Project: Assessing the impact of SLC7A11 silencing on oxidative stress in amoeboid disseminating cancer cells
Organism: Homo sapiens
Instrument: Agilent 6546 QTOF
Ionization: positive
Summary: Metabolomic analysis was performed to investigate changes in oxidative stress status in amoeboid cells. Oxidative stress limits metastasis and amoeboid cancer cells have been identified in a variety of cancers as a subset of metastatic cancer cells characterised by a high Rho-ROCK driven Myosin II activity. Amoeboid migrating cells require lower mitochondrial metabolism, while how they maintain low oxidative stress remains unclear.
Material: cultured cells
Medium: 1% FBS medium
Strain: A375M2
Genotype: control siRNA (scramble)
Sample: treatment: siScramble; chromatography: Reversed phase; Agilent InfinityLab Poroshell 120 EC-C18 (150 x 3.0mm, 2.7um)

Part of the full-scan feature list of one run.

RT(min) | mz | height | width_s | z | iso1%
19.00 | 901.513 | 6.4e3 | 5 | - | -
19.00 | 519.348 | 6.0e3 | 6 | - | -
19.00 | 743.382 | 5.9e3 | 4 | - | -
19.00 | 253.263 | 5.8e3 | 63 | - | -
19.00 | 209.116 | 5.4e3 | 15 | - | -
19.00 | 885.519 | 5.2e3 | 4 | - | -
19.02 | 372.345 | 2.0e4 | 6 | 1 | 25
19.02 | 325.198 | 8.3e3 | 5 | - | -
19.02 | 636.332 | 6.9e3 | 5 | - | -
19.02 | 541.238 | 6.3e3 | 8 | - | -
19.02 | 269.137 | 5.4e3 | 4 | - | -
19.02 | 784.575 | 5.0e3 | 15 | - | -
19.02 | 464.355 | 5.0e3 | 17 | - | -
19.03 | 735.352 | 7.5e3 | 9 | - | -
19.03 | 413.246 | 7.2e3 | 5 | - | -
19.03 | 365.281 | 6.8e3 | 24 | - | -
19.03 | 366.268 | 6.0e3 | 24 | - | -
19.05 | 504.278 | 2.1e4 | 7 | 1 | 38
19.05 | 251.124 | 1.2e4 | 9 | - | -
19.05 | 439.265 | 7.0e3 | 5 | - | -
19.05 | 671.300 | 6.3e3 | 16 | - | -
19.05 | 1053.803 | 6.1e3 | 21 | - | -
19.05 | 643.296 | 5.3e3 | 10 | - | -
19.05 | 589.251 | 5.1e3 | 4 | - | -
19.05 | 105.069 | 4.9e3 | 12 | - | -
19.07 | 337.118 | 2.0e4 | 6 | - | -
19.07 | 435.170 | 1.8e4 | 6 | 1 | 30
19.07 | 475.322 | 1.6e4 | 9 | 1 | 34
19.07 | 329.170 | 9.7e3 | 13 | - | -
19.07 | 519.178 | 9.4e3 | 5 | - | -
19.07 | 425.126 | 7.0e3 | 6 | - | -
19.07 | 470.367 | 5.9e3 | 7 | - | -
19.07 | 557.389 | 5.5e3 | 27 | - | -
19.07 | 255.120 | 5.0e3 | 36 | - | -
19.08 | 607.240 | 1.4e4 | 5 | - | -
19.08 | 437.212 | 1.3e4 | 9 | - | -
19.08 | 315.155 | 7.2e3 | 42 | - | -
19.08 | 505.201 | 7.0e3 | 4 | - | -
19.08 | 415.266 | 6.8e3 | 5 | - | -
19.08 | 322.241 | 5.6e3 | 59 | - | -
